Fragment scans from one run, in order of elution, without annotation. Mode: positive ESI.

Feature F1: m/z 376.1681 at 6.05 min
peaks <- data.frame(mz = c(149.0568, 105.0315, 150.0601),
  height = c(100, 21, 10))

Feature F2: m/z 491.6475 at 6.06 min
peaks <- data.frame(mz = c(334.0904, 149.0570, 105.0315, 475.0978, 371.0739, 335.0937, 215.0187, 389.0839, 285.0593, 476.1013, 197.0088, 267.0492, 150.0603, 178.9983, 106.0351, 345.0594, 372.0760, 273.0724, 336.0868),
  height = c(100, 66, 43, 30, 13, 13, 12, 10, 10, 8, 7, 7, 6, 4, 4, 4, 3, 2, 2))

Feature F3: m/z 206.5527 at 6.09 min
peaks <- data.frame(mz = c(105.0322, 197.0082, 178.9980, 77.0384, 160.9871, 150.9811, 95.0459, 106.0324, 168.9908, 198.0093, 116.9977, 147.0774, 183.9988),
  height = c(100, 83, 45, 19, 18, 14, 13, 11, 7, 7, 6, 5, 4))

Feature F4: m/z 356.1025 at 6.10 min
peaks <- data.frame(mz = c(149.0564, 105.0314, 215.0182, 197.0075, 178.9994, 267.0501, 285.0594, 150.0603, 311.0714, 193.1185, 319.2201, 293.2049, 95.0847, 211.1278, 291.2245, 207.1353, 163.0696, 95.0467, 181.0329, 160.9891, 105.0688, 151.1069),
  height = c(100, 52, 14, 10, 5, 5, 4, 4, 4, 4, 3, 3, 3, 3, 2, 2, 2, 2, 2, 2, 2, 2))

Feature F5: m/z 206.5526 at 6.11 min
peaks <- data.frame(mz = c(105.0318, 197.0081, 178.9967, 95.0462, 77.0377, 160.9872, 150.9815, 116.9986, 198.0084, 168.9909, 106.0380, 183.9987),
  height = c(100, 72, 32, 23, 22, 17, 12, 8, 7, 6, 5, 4))

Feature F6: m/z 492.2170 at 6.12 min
peaks <- data.frame(mz = c(334.0895, 149.0563, 105.0310, 475.0962, 184.0690, 215.0179, 371.0718, 335.0925, 285.0586, 389.0819, 476.0995, 197.0076, 150.0596, 267.0491, 104.1042, 178.9980, 345.0572, 336.0866, 372.0756, 106.0341, 273.0721, 160.9879),
  height = c(100, 62, 42, 29, 20, 12, 12, 11, 11, 11, 8, 7, 7, 7, 4, 4, 3, 3, 3, 2, 2, 2))

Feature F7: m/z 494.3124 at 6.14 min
peaks <- data.frame(mz = c(334.0890, 149.0559, 105.0309, 475.0961, 184.0690, 215.0176, 371.0717, 335.0918, 285.0575, 389.0812, 476.0982, 150.0596, 197.0077, 267.0484, 494.3142, 104.1044, 106.0337, 178.9970, 345.0558, 372.0762, 273.0705, 336.0863),
  height = c(100, 76, 51, 32, 31, 16, 14, 14, 12, 11, 11, 10, 9, 7, 6, 6, 4, 4, 4, 3, 3, 3))

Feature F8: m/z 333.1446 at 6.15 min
peaks <- data.frame(mz = c(149.0561, 105.0312, 150.0595, 215.0174, 197.0075, 178.9976, 106.0345),
  height = c(100, 36, 12, 10, 7, 4, 3))

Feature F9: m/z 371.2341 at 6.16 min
peaks <- data.frame(mz = c(149.0554, 97.0982, 125.0928, 245.0643, 263.0729, 105.0307, 189.1069, 371.2361, 83.0844, 107.0826, 227.0541, 171.0972, 109.0984, 127.1074, 319.0992, 85.0268, 135.0773, 153.0865, 227.1231, 126.0969, 93.0680, 109.0611),
  height = c(100, 79, 72, 41, 39, 37, 36, 35, 28, 28, 24, 22, 19, 19, 15, 12, 12, 11, 9, 9, 8, 7))

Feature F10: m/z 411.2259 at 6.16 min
peaks <- data.frame(mz = c(411.2240, 149.0560, 105.0319, 119.0817, 215.0230, 209.1093, 107.0804, 163.1079, 123.0795, 137.0935, 121.0955, 195.0950, 133.0577, 409.2471, 285.0591, 149.0909),
  height = c(100, 14, 13, 8, 6, 5, 4, 4, 4, 4, 4, 4, 4, 4, 4, 3))

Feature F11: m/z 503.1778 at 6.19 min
peaks <- data.frame(mz = c(149.0555, 105.0306, 150.0592, 193.0807, 282.0766, 99.0415, 337.1190),
  height = c(100, 14, 11, 4, 3, 3, 2))

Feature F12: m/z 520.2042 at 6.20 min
peaks <- data.frame(mz = c(149.0557, 184.0685, 105.0308, 150.0592, 193.0804, 334.0876, 337.1186, 99.0415, 185.0713),
  height = c(100, 40, 13, 11, 7, 5, 4, 3, 3))

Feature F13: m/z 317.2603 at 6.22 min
peaks <- data.frame(mz = c(149.0556, 105.0307, 150.0590, 106.0338),
  height = c(100, 38, 11, 3))

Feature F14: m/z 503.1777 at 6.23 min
peaks <- data.frame(mz = c(149.0554, 105.0305, 282.0771, 150.0593, 501.3234, 193.0785, 285.0556, 501.2706, 99.0396, 163.0714, 334.0895, 106.0329, 373.2199, 215.0155, 267.0495),
  height = c(100, 23, 14, 9, 6, 4, 3, 3, 3, 3, 3, 2, 2, 2, 2))

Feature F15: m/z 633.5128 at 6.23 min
peaks <- data.frame(mz = c(149.0556, 299.2497, 281.2411, 279.2234, 245.2194, 263.2307, 337.0962, 300.2530, 155.1393, 253.2462, 150.0594, 282.2430, 141.1242, 123.1141, 297.2339, 334.0865, 111.1127, 97.0984, 189.1075, 151.1086, 109.0970, 125.1272),
  height = c(100, 66, 53, 24, 22, 21, 20, 17, 16, 15, 14, 11, 11, 10, 9, 9, 9, 8, 7, 7, 7, 7))

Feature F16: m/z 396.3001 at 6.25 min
peaks <- data.frame(mz = c(396.3005, 85.0267, 149.0550, 197.0068, 105.0302, 215.0170, 144.0969, 81.0691, 95.0839, 123.1145, 93.0669, 217.1842, 125.0941, 137.1280, 97.0984, 235.2007, 355.2097, 277.0974, 91.0505, 379.3051, 285.0573, 373.2148),
  height = c(100, 97, 34, 16, 16, 15, 14, 10, 10, 10, 9, 9, 7, 7, 6, 6, 6, 6, 6, 6, 6, 6))

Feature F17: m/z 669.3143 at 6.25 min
peaks <- data.frame(mz = c(373.2160, 337.0959, 391.2230, 371.2006, 338.0994, 669.3155, 374.2187, 369.1854, 355.2052, 353.1480, 511.1498, 353.1876, 261.0961, 667.3067, 233.0669, 353.0673, 243.0875, 355.1678, 357.1909, 247.0779, 392.2307, 370.1908),
  height = c(100, 73, 30, 19, 18, 18, 16, 14, 12, 12, 11, 11, 9, 8, 8, 6, 6, 5, 5, 5, 5, 5))

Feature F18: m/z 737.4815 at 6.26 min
peaks <- data.frame(mz = c(737.4824, 734.3005, 735.2976, 674.2812, 337.0984, 735.4150, 423.2177, 427.1913, 421.2417, 421.2057, 423.2558, 334.0863, 614.2650, 445.1974, 245.1298, 421.1679, 227.1222, 239.0795, 397.1874, 157.0978, 365.1312, 422.1790),
  height = c(100, 6, 3, 2, 2, 2, 2, 2, 1, 1, 1, 1, 1, 1, 1, 1, 1, 1, 1, 1, 1, 1))

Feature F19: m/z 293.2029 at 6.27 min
peaks <- data.frame(mz = c(151.1073, 293.2026, 215.0155, 95.0470, 197.0089, 105.0311, 165.1228, 178.9960, 93.0684, 152.1113, 81.0689, 107.0461, 105.0671, 163.1060, 145.0995, 149.0912, 249.0582, 149.0542, 192.9991, 81.0317, 123.0759, 160.9877),
  height = c(100, 74, 30, 30, 17, 15, 12, 12, 10, 9, 8, 8, 7, 6, 6, 6, 6, 5, 5, 5, 5, 5))

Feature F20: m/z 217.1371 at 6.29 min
peaks <- data.frame(mz = c(215.0164, 197.0061, 105.0302, 178.9958, 95.0452, 160.9873, 106.0315, 107.0836, 205.0711, 169.0447),
  height = c(100, 64, 59, 32, 17, 13, 5, 5, 5, 4))

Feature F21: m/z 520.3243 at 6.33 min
peaks <- data.frame(mz = c(184.0674, 104.1034, 520.3237, 124.9962, 163.0695, 185.0697, 149.0551, 86.0934, 258.1033, 502.3159, 337.2627, 261.1030, 105.0294, 517.2966),
  height = c(100, 23, 22, 7, 7, 6, 6, 6, 4, 4, 3, 3, 3, 2))

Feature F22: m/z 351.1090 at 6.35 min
peaks <- data.frame(mz = c(351.1090, 151.1078, 149.0551, 349.1867, 107.0814, 105.0323, 81.0688, 79.0526, 119.0488, 109.0998, 147.1124, 277.2100, 349.2217, 81.0328, 133.0987, 95.0466, 165.1207, 121.0978, 93.0669, 95.0829, 145.0962, 149.0904),
  height = c(100, 10, 9, 9, 8, 8, 7, 6, 6, 6, 5, 4, 4, 4, 4, 4, 4, 4, 4, 4, 4, 4))

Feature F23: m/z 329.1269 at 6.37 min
peaks <- data.frame(mz = c(149.0548, 163.0699, 119.0454, 105.0304, 150.0594, 164.0741, 120.0482, 91.0499),
  height = c(100, 72, 59, 28, 7, 6, 5, 4))

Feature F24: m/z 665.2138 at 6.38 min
peaks <- data.frame(mz = c(351.1087, 337.0936, 352.1116, 338.0970, 353.1143, 663.4073),
  height = c(100, 75, 22, 15, 3, 3))

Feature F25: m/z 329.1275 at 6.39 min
peaks <- data.frame(mz = c(149.0547, 163.0700, 119.0449, 105.0298, 150.0573, 120.0494, 164.0755, 197.0040, 109.0980, 91.0523),
  height = c(100, 43, 34, 27, 5, 4, 3, 3, 2, 2))

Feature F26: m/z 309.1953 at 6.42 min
peaks <- data.frame(mz = c(193.1150, 123.0389, 194.1186, 165.0851, 179.1000, 107.0826, 149.0565),
  height = c(100, 14, 12, 7, 7, 3, 2))

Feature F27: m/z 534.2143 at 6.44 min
peaks <- data.frame(mz = c(149.0544, 193.0786, 150.0576, 105.0298, 351.1312, 113.0552),
  height = c(100, 11, 11, 9, 4, 3))

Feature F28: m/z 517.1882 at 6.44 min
peaks <- data.frame(mz = c(149.0543, 105.0296, 150.0574, 193.0790, 113.0560),
  height = c(100, 11, 10, 6, 3))

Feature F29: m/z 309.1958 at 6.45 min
peaks <- data.frame(mz = c(165.0854, 193.1145, 179.0994, 166.0890, 149.0536, 263.1905, 105.0296, 151.1060, 291.1844, 123.0393, 165.1205, 205.1510, 135.0776, 107.0816, 245.1819, 194.1195, 93.0658, 125.0909, 153.0847, 181.1143, 167.0970),
  height = c(100, 19, 10, 10, 9, 6, 5, 4, 4, 4, 4, 3, 3, 3, 3, 2, 2, 2, 2, 2, 2))

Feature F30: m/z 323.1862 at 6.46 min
peaks <- data.frame(mz = c(136.9945, 155.0044, 109.0007, 211.0645, 137.9978),
  height = c(100, 14, 10, 4, 3))

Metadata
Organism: Homo sapiens
Instrument: maXis
Preparation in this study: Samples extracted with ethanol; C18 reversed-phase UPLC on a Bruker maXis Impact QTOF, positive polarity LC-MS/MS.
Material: feces
Clinical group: healthy late preterm infant
Method: C18 RP-UPLC maXis Impact positive mode
MassIVE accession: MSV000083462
